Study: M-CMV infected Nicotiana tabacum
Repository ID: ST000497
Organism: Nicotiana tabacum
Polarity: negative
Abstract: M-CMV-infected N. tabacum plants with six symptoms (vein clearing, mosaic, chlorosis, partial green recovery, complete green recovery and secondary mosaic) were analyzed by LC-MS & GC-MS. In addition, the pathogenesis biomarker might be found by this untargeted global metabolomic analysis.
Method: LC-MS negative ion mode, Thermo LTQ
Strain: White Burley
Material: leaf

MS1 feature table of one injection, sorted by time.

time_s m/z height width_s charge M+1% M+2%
171 394.3 1.6e3 1 - - -
171 425.2 1.0e3 5 - - -
171 468.9 7.5e2 3 - - -
171 279.1 7.3e2 6 - - -
171 266.3 6.6e2 7 - - -
171 395.1 2.2e3 2 - - -
171 220.9 1.1e3 5 - - -
171 389.1 9.6e2 7 - - -
171 598.0 6.4e2 6 - - -
172 178.3 1.8e3 6 - - -
172 472.1 7.8e2 7 - - -
172 414.3 7.1e2 5 - - -
172 306.0 6.4e2 2 - - -
172 519.3 6.2e2 6 - - -
172 412.2 6.0e2 3 - - -
172 272.6 6.0e2 5 - - -
172 472.8 2.9e3 2 1 29 -
172 263.1 2.2e3 2 - - -
172 303.1 2.1e3 2 1 20 -
172 413.2 1.3e3 2 - - -
172 247.1 1.3e3 2 - - -
172 264.0 1.1e3 4 - - -
172 670.3 9.4e2 2 - - -
172 212.1 9.1e2 4 - - -
172 479.3 8.7e2 3 - - -
172 442.2 8.0e2 4 - - -
172 373.3 8.0e2 2 - - -
172 372.5 7.2e2 3 - - -
172 371.1 6.3e2 6 - - -
173 499.3 1.1e3 4 1 40 -
173 264.3 1.0e3 6 - - -
173 435.2 9.1e2 7 - - -
173 429.1 7.1e2 3 - - -
173 443.2 6.6e2 5 - - -
173 592.6 5.8e2 2 - - -
173 206.3 1.3e3 5 - - -
173 418.2 1.1e3 3 - - -
173 515.3 9.1e2 3 - - -
173 280.5 7.5e2 8 - - -
173 319.9 7.1e2 6 - - -
